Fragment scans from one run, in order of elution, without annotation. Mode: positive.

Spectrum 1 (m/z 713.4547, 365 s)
708.493: 1; 709.491: 1; 713.447: 100

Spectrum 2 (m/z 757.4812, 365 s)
757.369: 1; 757.472: 100

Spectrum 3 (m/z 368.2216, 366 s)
213.108: 4; 214.117: 6; 214.925: 4; 273.116: 4; 281.144: 4; 309.245: 3; 327.659: 4; 344.397: 4; 354.038: 4; 365.206: 4; 365.255: 4; 365.707: 15; 366.219: 7; 368.218: 100

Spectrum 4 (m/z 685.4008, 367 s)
189.086: 4; 377.088: 6; 411.866: 5; 450.233: 4; 510.295: 5; 535.286: 5; 553.204: 5; 580.981: 5; 614.899: 5; 616.841: 4; 617.028: 4; 626.397: 8; 642.352: 3; 685.392: 100

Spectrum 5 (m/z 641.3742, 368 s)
133.086: 77; 135.052: 77; 243.942: 69; 306.998: 65; 334.278: 77; 405.220: 77; 510.268: 75; 519.238: 54; 564.874: 87; 583.166: 73; 596.881: 77; 597.321: 100; 601.988: 79; 629.760: 83

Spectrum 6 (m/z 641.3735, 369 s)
107.083: 5; 298.896: 5; 303.012: 5; 369.853: 5; 405.405: 4; 438.848: 5; 439.148: 5; 508.867: 4; 561.111: 4; 566.408: 4; 581.787: 5; 596.783: 4; 597.333: 5; 641.365: 100

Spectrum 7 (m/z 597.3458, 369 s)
226.953: 5; 237.222: 4; 308.892: 5; 316.271: 5; 361.230: 5; 366.889: 5; 419.471: 5; 464.882: 4; 481.808: 4; 496.799: 4; 540.257: 5; 577.508: 4; 579.835: 5; 597.338: 100

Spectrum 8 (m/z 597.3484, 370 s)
200.936: 5; 234.096: 6; 303.106: 5; 313.210: 6; 339.279: 4; 364.864: 5; 406.231: 5; 428.240: 5; 481.250: 6; 529.258: 5; 597.340: 100

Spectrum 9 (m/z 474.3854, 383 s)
117.074: 22; 236.150: 100; 238.145: 16; 321.039: 16; 362.872: 16; 377.455: 15; 379.178: 16; 407.998: 16; 429.975: 16; 455.094: 16; 456.367: 58; 470.160: 17; 471.294: 16; 471.773: 16

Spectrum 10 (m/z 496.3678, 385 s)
226.949: 37; 233.910: 13; 323.085: 13; 380.174: 13; 393.304: 17; 409.288: 17; 413.167: 13; 425.828: 12; 430.709: 14; 449.025: 12; 477.905: 13; 493.312: 100; 494.311: 84; 494.564: 18

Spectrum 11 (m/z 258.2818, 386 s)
116.932: 5; 120.989: 5; 164.987: 5; 165.125: 5; 189.162: 5; 213.939: 6; 214.916: 5; 215.032: 5; 216.993: 6; 220.921: 5; 229.782: 5; 240.272: 5; 256.300: 20; 258.279: 100

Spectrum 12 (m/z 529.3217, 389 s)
188.102: 9; 222.148: 9; 226.957: 17; 234.120: 10; 247.205: 8; 261.111: 8; 282.909: 9; 319.144: 9; 361.272: 9; 365.171: 9; 387.164: 9; 498.250: 9; 509.455: 9; 529.316: 100

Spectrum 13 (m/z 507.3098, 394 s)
133.084: 3; 155.102: 2; 177.109: 2; 254.147: 2; 281.178: 2; 371.157: 2; 433.734: 2; 434.757: 2; 439.161: 2; 496.304: 3; 496.813: 3; 504.821: 3; 505.319: 2; 507.303: 100

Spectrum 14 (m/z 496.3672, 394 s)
90.981: 9; 188.107: 11; 189.110: 9; 226.114: 11; 232.139: 9; 358.836: 8; 407.206: 9; 409.291: 38; 419.181: 9; 463.272: 16; 463.784: 9; 493.316: 13; 494.317: 11; 496.362: 100

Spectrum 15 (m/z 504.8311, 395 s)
174.070: 46; 210.117: 71; 235.212: 46; 238.148: 52; 276.160: 50; 291.238: 72; 322.871: 50; 346.191: 45; 433.244: 100; 464.247: 59; 468.166: 49; 496.305: 74; 496.813: 50; 502.952: 44

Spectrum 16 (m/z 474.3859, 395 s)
133.085: 2; 166.092: 2; 209.117: 1; 231.100: 1; 236.149: 12; 237.150: 1; 313.258: 1; 441.261: 2; 441.767: 2; 449.241: 1; 456.367: 3; 457.376: 2; 471.263: 1; 474.379: 100

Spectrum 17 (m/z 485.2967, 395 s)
133.084: 5; 134.085: 3; 188.099: 3; 199.125: 3; 254.137: 3; 265.165: 3; 298.160: 3; 321.199: 3; 327.201: 3; 411.708: 3; 422.226: 3; 442.193: 3; 483.320: 3; 485.290: 100

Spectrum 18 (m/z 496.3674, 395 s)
173.133: 12; 175.056: 13; 188.105: 15; 289.177: 13; 363.177: 15; 393.294: 19; 409.290: 100; 410.292: 15; 451.224: 18; 463.274: 17; 463.776: 18; 471.765: 15; 494.317: 12; 494.772: 12

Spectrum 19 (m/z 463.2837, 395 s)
127.147: 50; 165.095: 50; 175.095: 67; 177.114: 100; 205.118: 81; 233.071: 55; 240.948: 51; 256.952: 74; 267.173: 50; 400.231: 54; 430.251: 57; 449.341: 66; 453.282: 54; 460.262: 54

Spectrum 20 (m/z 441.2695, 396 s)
80.988: 3; 165.087: 3; 175.100: 3; 221.134: 3; 247.204: 3; 274.189: 3; 286.981: 3; 324.894: 3; 329.185: 3; 378.228: 3; 404.775: 3; 422.778: 3; 438.250: 4; 441.263: 100

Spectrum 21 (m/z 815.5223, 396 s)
135.080: 4; 226.946: 3; 288.912: 3; 399.200: 3; 419.168: 3; 496.369: 4; 607.778: 3; 661.219: 3; 735.362: 3; 811.476: 3; 812.475: 5; 813.429: 3; 813.488: 3; 815.512: 100

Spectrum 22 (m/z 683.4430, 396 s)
229.101: 5; 243.131: 16; 244.122: 7; 271.151: 5; 287.139: 8; 340.235: 6; 389.274: 6; 450.236: 8; 523.243: 6; 531.213: 6; 544.400: 8; 557.292: 6; 612.356: 8; 683.434: 100

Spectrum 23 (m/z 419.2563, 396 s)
128.956: 52; 155.096: 52; 178.116: 45; 232.099: 100; 235.096: 43; 239.160: 57; 292.234: 51; 305.212: 59; 311.728: 65; 313.889: 60; 326.892: 49; 363.188: 44; 416.745: 45; 417.250: 50

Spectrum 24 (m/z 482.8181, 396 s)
177.112: 100; 199.122: 48; 200.093: 46; 243.125: 74; 243.152: 68; 355.229: 48; 381.137: 49; 403.347: 48; 411.235: 97; 411.730: 54; 422.213: 52; 474.298: 96; 475.302: 49; 475.337: 54

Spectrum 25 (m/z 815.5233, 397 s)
118.847: 2; 347.162: 2; 353.274: 3; 391.193: 3; 488.348: 2; 578.230: 2; 633.902: 2; 731.573: 2; 738.518: 2; 768.765: 2; 811.454: 2; 811.561: 3; 813.456: 2; 815.513: 100

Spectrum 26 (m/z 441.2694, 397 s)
119.105: 2; 192.111: 2; 199.123: 3; 207.102: 2; 210.088: 2; 245.193: 2; 274.147: 2; 288.145: 2; 311.121: 2; 361.858: 2; 367.214: 2; 438.248: 3; 438.758: 3; 441.264: 100

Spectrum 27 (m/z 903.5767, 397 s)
208.160: 3; 226.957: 3; 292.234: 2; 383.192: 3; 511.348: 4; 548.775: 2; 583.079: 3; 614.801: 3; 661.691: 3; 706.998: 2; 825.134: 3; 864.487: 3; 891.342: 2; 903.567: 100

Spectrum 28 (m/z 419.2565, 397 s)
138.048: 3; 217.116: 3; 219.943: 3; 221.138: 3; 224.912: 3; 247.220: 3; 281.939: 4; 331.199: 4; 340.144: 3; 378.941: 3; 385.213: 3; 387.035: 4; 416.752: 3; 419.252: 100

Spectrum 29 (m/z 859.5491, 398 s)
197.131: 2; 203.068: 2; 214.181: 2; 215.103: 2; 489.030: 2; 678.191: 2; 727.455: 2; 739.692: 2; 756.114: 2; 773.428: 2; 855.587: 3; 855.917: 3; 857.461: 2; 859.539: 100

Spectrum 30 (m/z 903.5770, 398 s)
267.713: 3; 277.177: 3; 334.224: 4; 386.159: 3; 397.295: 3; 411.139: 3; 449.317: 3; 685.837: 3; 696.354: 3; 757.844: 3; 771.223: 4; 830.752: 3; 899.631: 4; 903.565: 100

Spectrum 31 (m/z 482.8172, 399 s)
166.091: 66; 227.108: 65; 232.130: 69; 315.175: 90; 321.210: 62; 372.188: 70; 411.237: 79; 419.246: 100; 449.245: 68; 449.283: 66; 459.324: 66; 461.220: 66; 474.280: 68; 475.299: 68

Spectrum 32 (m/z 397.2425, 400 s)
95.086: 3; 146.096: 2; 177.109: 3; 199.137: 3; 244.916: 3; 251.214: 3; 291.231: 4; 331.279: 3; 353.667: 2; 359.213: 3; 362.184: 3; 394.244: 4; 394.729: 5; 397.237: 100

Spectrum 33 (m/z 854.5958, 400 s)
131.076: 39; 133.089: 46; 147.077: 42; 247.202: 100; 248.204: 65; 267.215: 36; 419.222: 37; 595.399: 36; 621.213: 38; 703.383: 37; 742.179: 37; 771.853: 35; 802.785: 39; 837.558: 67

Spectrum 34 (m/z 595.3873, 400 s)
127.031: 6; 139.916: 6; 247.248: 6; 281.091: 6; 313.269: 16; 405.280: 8; 426.158: 7; 521.365: 6; 523.294: 8; 531.856: 6; 584.806: 5; 589.295: 8; 593.367: 8; 595.383: 100

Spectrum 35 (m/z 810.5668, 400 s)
165.092: 68; 175.032: 66; 226.958: 63; 247.208: 100; 279.947: 65; 403.028: 65; 584.252: 66; 603.987: 73; 737.448: 66; 740.775: 65; 759.549: 71; 790.057: 79; 793.537: 71; 806.257: 68

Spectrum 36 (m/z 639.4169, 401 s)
138.099: 3; 162.944: 2; 170.086: 2; 188.099: 2; 199.098: 2; 200.104: 3; 339.924: 2; 363.250: 3; 375.208: 2; 398.108: 2; 503.377: 2; 595.108: 2; 636.305: 2; 639.409: 100

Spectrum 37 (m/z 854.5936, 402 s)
133.088: 31; 247.205: 28; 251.129: 29; 361.219: 34; 396.209: 39; 459.794: 33; 475.824: 28; 496.537: 35; 575.320: 26; 602.701: 31; 772.473: 37; 814.472: 30; 822.124: 29; 854.582: 100

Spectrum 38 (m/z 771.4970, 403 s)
685.380: 1; 768.538: 1; 771.489: 100

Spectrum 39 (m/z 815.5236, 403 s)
127.047: 1; 242.936: 1; 248.220: 1; 394.191: 1; 531.375: 1; 632.831: 1; 729.401: 1; 730.385: 1; 730.439: 1; 731.579: 1; 811.447: 1; 812.565: 1; 813.568: 1; 815.514: 100

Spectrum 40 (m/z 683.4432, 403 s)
111.043: 1; 199.095: 1; 236.161: 1; 243.121: 1; 273.133: 1; 307.142: 1; 419.227: 1; 597.324: 1; 597.378: 1; 598.246: 1; 599.246: 1; 680.491: 1; 680.563: 1; 683.434: 100

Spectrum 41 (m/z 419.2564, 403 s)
155.096: 1; 188.069: 2; 199.100: 2; 243.153: 1; 271.160: 2; 291.245: 1; 301.139: 1; 311.262: 1; 360.924: 1; 377.993: 2; 416.234: 2; 416.747: 2; 417.254: 1; 419.253: 100

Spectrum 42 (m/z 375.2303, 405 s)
49.902: 9; 158.967: 10; 218.064: 8; 238.902: 7; 272.154: 8; 278.093: 8; 301.137: 8; 371.209: 13; 372.213: 6; 372.721: 15; 373.158: 5; 373.228: 9; 373.719: 10; 375.227: 100

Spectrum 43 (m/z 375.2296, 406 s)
111.923: 39; 121.068: 28; 133.086: 32; 145.016: 30; 199.092: 57; 240.115: 37; 275.130: 30; 301.143: 25; 336.107: 32; 354.382: 26; 365.738: 37; 372.713: 100; 373.228: 53; 373.722: 38

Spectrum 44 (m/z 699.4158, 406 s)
133.988: 8; 158.967: 9; 221.158: 7; 237.151: 7; 309.196: 8; 361.234: 8; 419.177: 7; 420.199: 12; 463.295: 8; 499.152: 10; 592.934: 7; 611.400: 9; 695.446: 7; 699.406: 100

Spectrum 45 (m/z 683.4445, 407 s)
683.436: 100

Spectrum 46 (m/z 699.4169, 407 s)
193.122: 8; 199.111: 7; 277.095: 7; 348.156: 9; 357.194: 10; 404.800: 7; 419.189: 13; 421.233: 7; 437.315: 7; 566.029: 8; 581.643: 7; 612.360: 7; 687.485: 8; 699.409: 100

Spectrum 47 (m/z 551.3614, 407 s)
155.064: 4; 162.938: 4; 184.102: 3; 193.014: 5; 197.920: 3; 199.092: 3; 225.091: 4; 287.138: 4; 289.918: 3; 414.078: 3; 465.256: 4; 529.509: 4; 549.451: 3; 551.355: 100

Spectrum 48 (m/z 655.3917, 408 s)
291.235: 9; 349.175: 6; 366.904: 7; 380.132: 7; 380.250: 5; 381.246: 8; 463.261: 6; 464.757: 6; 523.194: 6; 523.276: 6; 544.085: 7; 566.234: 5; 602.129: 7; 655.384: 100

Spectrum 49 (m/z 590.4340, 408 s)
133.083: 65; 135.098: 39; 147.084: 41; 247.211: 81; 291.231: 40; 331.181: 51; 335.261: 40; 379.302: 42; 469.253: 41; 476.819: 40; 509.269: 95; 556.349: 40; 573.405: 100; 575.601: 42

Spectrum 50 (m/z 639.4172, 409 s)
553.295: 1; 639.410: 100

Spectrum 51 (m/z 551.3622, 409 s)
199.097: 5; 216.088: 3; 218.076: 5; 231.784: 4; 232.090: 5; 243.119: 4; 303.126: 3; 318.132: 3; 414.180: 4; 465.241: 5; 466.249: 6; 493.278: 4; 528.497: 4; 551.354: 100

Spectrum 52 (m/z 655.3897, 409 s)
226.949: 8; 285.167: 6; 301.137: 10; 349.033: 8; 478.824: 6; 516.794: 6; 519.199: 8; 523.786: 8; 544.243: 6; 553.236: 7; 567.270: 7; 593.763: 8; 623.159: 7; 655.380: 100

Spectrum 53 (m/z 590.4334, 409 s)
105.078: 13; 173.134: 13; 183.102: 13; 197.128: 17; 215.091: 12; 230.943: 15; 291.230: 25; 400.857: 12; 447.259: 11; 526.185: 12; 573.402: 59; 574.405: 15; 587.880: 13; 590.426: 100

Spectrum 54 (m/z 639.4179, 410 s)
553.299: 1; 639.410: 100

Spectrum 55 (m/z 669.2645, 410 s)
503.217: 6; 539.235: 8; 553.243: 21; 554.248: 27; 564.197: 8; 565.242: 11; 567.226: 28; 568.234: 14; 569.240: 8; 582.248: 53; 583.254: 29; 609.234: 8; 667.235: 24; 669.256: 100

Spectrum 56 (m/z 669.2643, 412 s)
533.217: 2; 539.230: 2; 553.244: 8; 554.249: 6; 555.257: 2; 565.215: 1; 565.244: 2; 567.221: 8; 568.227: 3; 582.246: 12; 583.252: 5; 584.253: 1; 667.239: 8; 669.258: 100

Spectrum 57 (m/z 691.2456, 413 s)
195.015: 8; 264.965: 7; 346.263: 8; 403.175: 8; 424.897: 7; 533.212: 14; 555.612: 9; 559.214: 8; 565.255: 7; 588.238: 10; 598.321: 8; 631.789: 8; 672.372: 8; 691.236: 100

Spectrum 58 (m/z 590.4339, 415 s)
89.061: 30; 133.084: 50; 155.073: 30; 177.129: 37; 291.233: 37; 304.879: 28; 359.198: 29; 412.371: 30; 414.346: 32; 474.376: 35; 573.397: 63; 574.416: 37; 575.396: 31; 588.419: 100

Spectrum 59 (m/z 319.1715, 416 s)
105.069: 9; 193.089: 7; 205.137: 7; 219.115: 7; 243.917: 8; 247.123: 7; 260.108: 8; 263.839: 8; 267.143: 8; 271.222: 7; 309.217: 8; 317.178: 8; 317.211: 7; 319.168: 100

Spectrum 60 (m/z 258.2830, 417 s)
133.050: 47; 133.970: 48; 147.120: 48; 172.064: 64; 179.108: 44; 209.183: 47; 210.059: 45; 211.128: 46; 218.941: 51; 240.149: 71; 241.264: 48; 249.136: 46; 256.272: 68; 256.301: 100

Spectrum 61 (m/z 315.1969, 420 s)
97.099: 71; 107.966: 93; 122.100: 91; 140.144: 84; 147.116: 78; 156.993: 91; 215.064: 97; 231.896: 98; 239.178: 79; 249.924: 84; 260.917: 84; 268.133: 72; 313.214: 74; 313.271: 100

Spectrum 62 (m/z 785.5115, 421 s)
193.122: 9; 226.952: 9; 254.150: 10; 313.275: 9; 386.237: 10; 391.334: 8; 412.306: 8; 515.894: 8; 552.356: 10; 565.759: 12; 647.398: 9; 781.515: 12; 782.503: 8; 785.501: 100

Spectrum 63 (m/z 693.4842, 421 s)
158.964: 96; 303.861: 75; 326.683: 100; 345.018: 92; 363.158: 92; 385.201: 92; 419.178: 79; 443.895: 83; 514.232: 75; 565.825: 81; 609.733: 85; 664.822: 67; 690.431: 56; 691.242: 71

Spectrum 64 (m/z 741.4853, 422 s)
199.148: 5; 226.954: 11; 235.141: 9; 240.908: 5; 362.934: 6; 363.161: 8; 444.049: 5; 518.773: 6; 663.965: 5; 669.387: 5; 737.498: 14; 738.506: 7; 739.489: 5; 741.476: 100

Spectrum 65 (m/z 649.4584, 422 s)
117.053: 89; 288.956: 100; 362.915: 78; 375.242: 78; 447.894: 59; 514.444: 91; 560.388: 85; 617.537: 100; 646.440: 94

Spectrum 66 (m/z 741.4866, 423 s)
226.954: 5; 256.969: 4; 430.925: 3; 446.911: 4; 485.125: 3; 524.857: 3; 531.342: 3; 536.897: 4; 645.333: 4; 675.395: 4; 693.374: 4; 737.506: 6; 739.387: 4; 741.476: 100

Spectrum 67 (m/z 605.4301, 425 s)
158.962: 6; 210.054: 5; 307.194: 5; 332.228: 9; 333.162: 6; 334.234: 8; 335.247: 6; 343.681: 6; 383.831: 5; 392.864: 6; 445.994: 5; 602.428: 10; 603.551: 5; 605.423: 100

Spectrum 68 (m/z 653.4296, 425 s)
218.144: 9; 226.953: 7; 232.883: 7; 281.171: 8; 310.935: 8; 375.267: 7; 409.201: 9; 409.853: 7; 441.303: 7; 624.273: 7; 650.437: 14; 651.248: 7; 651.455: 7; 653.421: 100

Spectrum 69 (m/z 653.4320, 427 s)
226.953: 7; 237.148: 6; 270.300: 6; 316.880: 6; 340.996: 6; 345.891: 8; 355.207: 6; 387.215: 6; 401.403: 6; 420.225: 6; 473.989: 6; 615.803: 6; 651.415: 9; 653.423: 100

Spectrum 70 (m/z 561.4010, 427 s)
181.028: 9; 220.930: 9; 288.916: 10; 293.172: 76; 294.184: 9; 295.181: 9; 321.099: 8; 350.876: 9; 356.908: 9; 465.088: 8; 494.286: 9; 516.907: 10; 558.304: 9; 561.397: 100

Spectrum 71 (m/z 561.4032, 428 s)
135.112: 6; 243.104: 8; 287.977: 7; 293.171: 39; 294.175: 6; 295.182: 7; 356.923: 6; 382.900: 8; 402.876: 6; 455.808: 7; 486.095: 6; 516.347: 7; 537.245: 7; 561.395: 100

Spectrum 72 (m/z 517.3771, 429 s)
194.005: 5; 251.122: 5; 298.993: 4; 374.160: 6; 379.903: 5; 451.112: 5; 451.369: 6; 487.750: 5; 514.304: 5; 514.395: 5; 514.801: 5; 515.312: 5; 515.343: 6; 517.371: 100

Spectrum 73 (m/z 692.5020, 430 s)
158.964: 61; 248.875: 61; 280.041: 63; 305.247: 89; 329.048: 65; 361.189: 100; 381.161: 91; 420.188: 65; 492.885: 68; 519.291: 86; 559.075: 65; 645.349: 61; 654.701: 81; 675.469: 54

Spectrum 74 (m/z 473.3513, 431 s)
140.144: 7; 146.096: 7; 182.929: 9; 212.980: 8; 240.112: 7; 269.964: 8; 322.917: 8; 404.235: 9; 465.779: 8; 469.290: 8; 470.291: 22; 470.781: 24; 471.285: 16; 473.345: 100

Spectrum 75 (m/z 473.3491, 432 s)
123.078: 5; 132.983: 5; 153.025: 6; 250.892: 6; 300.930: 6; 343.832: 7; 345.147: 5; 361.317: 6; 441.277: 6; 470.285: 11; 470.789: 6; 471.279: 6; 471.331: 9; 473.344: 100

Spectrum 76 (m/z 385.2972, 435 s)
101.087: 6; 162.966: 5; 180.980: 5; 223.839: 4; 244.844: 5; 279.016: 5; 316.158: 4; 324.353: 4; 341.158: 4; 382.718: 5; 383.219: 4; 383.296: 4; 383.371: 5; 385.294: 100

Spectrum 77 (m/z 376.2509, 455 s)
105.070: 4; 136.121: 4; 147.080: 4; 158.967: 5; 203.088: 6; 226.951: 4; 264.118: 4; 277.950: 5; 291.911: 4; 300.323: 6; 320.055: 4; 326.392: 4; 374.187: 4; 376.246: 100

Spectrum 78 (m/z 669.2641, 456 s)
158.962: 26; 333.241: 33; 357.239: 47; 430.916: 27; 534.208: 38; 563.129: 25; 567.995: 27; 578.038: 30; 581.220: 28; 582.243: 100; 583.247: 56; 667.238: 36; 667.404: 37; 667.430: 64

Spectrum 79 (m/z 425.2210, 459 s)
127.112: 6; 149.131: 6; 158.969: 7; 264.959: 7; 288.913: 12; 290.926: 6; 315.108: 7; 332.676: 9; 341.225: 6; 348.855: 7; 378.892: 7; 423.320: 12; 423.439: 9; 425.215: 100

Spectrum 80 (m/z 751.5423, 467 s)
97.034: 7; 158.957: 5; 226.951: 10; 313.280: 8; 372.161: 6; 398.903: 5; 482.857: 6; 495.269: 7; 495.316: 5; 497.305: 6; 602.329: 5; 617.775: 7; 736.485: 5; 751.533: 100

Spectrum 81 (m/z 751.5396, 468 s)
144.096: 6; 259.161: 7; 260.172: 6; 278.765: 7; 322.809: 6; 326.309: 6; 358.251: 5; 371.170: 6; 480.196: 7; 495.288: 13; 552.865: 5; 566.885: 5; 649.388: 6; 751.532: 100

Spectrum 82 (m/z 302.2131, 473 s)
121.099: 5; 134.098: 6; 135.052: 5; 142.082: 5; 155.810: 6; 190.087: 7; 215.102: 5; 220.176: 5; 236.256: 5; 243.115: 6; 285.183: 5; 294.917: 7; 300.116: 4; 302.210: 100

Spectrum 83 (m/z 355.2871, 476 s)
129.075: 77; 183.102: 41; 227.219: 43; 248.841: 37; 288.918: 100; 295.273: 58; 302.299: 40; 314.293: 58; 324.855: 45; 331.306: 83; 332.302: 74; 337.305: 38; 353.173: 38; 353.210: 42

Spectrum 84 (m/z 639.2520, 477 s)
226.957: 9; 243.933: 8; 286.859: 8; 336.943: 8; 437.875: 12; 493.236: 10; 494.246: 8; 543.319: 8; 552.238: 24; 553.239: 11; 590.102: 8; 636.437: 8; 637.416: 9; 639.245: 100

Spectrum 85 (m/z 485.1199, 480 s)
134.090: 64; 174.075: 70; 216.931: 52; 220.932: 100; 226.959: 68; 255.169: 81; 374.310: 54; 376.215: 57; 421.140: 54; 423.291: 78; 478.860: 61; 480.900: 58; 482.315: 59; 483.185: 52

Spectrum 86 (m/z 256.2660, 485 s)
102.090: 2; 105.068: 2; 116.107: 2; 123.076: 2; 178.984: 4; 183.101: 2; 194.959: 2; 201.056: 2; 214.019: 2; 215.862: 2; 239.128: 2; 240.281: 2; 254.200: 2; 256.263: 100

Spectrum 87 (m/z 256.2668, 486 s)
117.926: 80; 129.139: 62; 142.104: 62; 142.163: 75; 172.058: 74; 215.973: 75; 218.934: 62; 218.984: 62; 219.167: 69; 227.129: 74; 237.175: 63; 237.221: 71; 239.239: 100; 254.127: 63

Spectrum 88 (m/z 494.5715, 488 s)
133.089: 41; 158.969: 41; 236.144: 53; 242.284: 42; 255.106: 45; 270.976: 52; 288.919: 100; 344.427: 45; 375.200: 48; 379.922: 47; 407.102: 40; 461.921: 43; 491.284: 42; 492.313: 51

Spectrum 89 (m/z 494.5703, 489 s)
158.961: 6; 226.949: 10; 249.104: 6; 270.310: 6; 288.913: 7; 362.924: 8; 377.204: 6; 400.359: 7; 401.176: 6; 454.202: 7; 462.225: 6; 463.749: 7; 492.818: 7; 494.566: 100

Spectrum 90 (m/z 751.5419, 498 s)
123.120: 4; 158.965: 4; 416.870: 5; 495.294: 18; 497.316: 9; 498.313: 4; 597.800: 4; 629.280: 5; 652.441: 4; 661.744: 4; 664.715: 5; 695.209: 4; 749.508: 4; 751.531: 100

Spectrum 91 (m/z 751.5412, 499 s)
158.964: 6; 200.124: 3; 239.243: 3; 495.290: 8; 495.366: 3; 497.313: 4; 498.310: 4; 520.356: 3; 582.915: 3; 612.803: 3; 649.237: 3; 677.688: 3; 684.737: 3; 751.531: 100

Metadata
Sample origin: Cyanobacteria
Mass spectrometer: maXis
Preparation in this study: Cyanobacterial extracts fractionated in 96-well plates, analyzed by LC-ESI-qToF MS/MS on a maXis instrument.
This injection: method: LC-ESI-qToF MS/MS, maXis
Dataset: Cyanobacteria
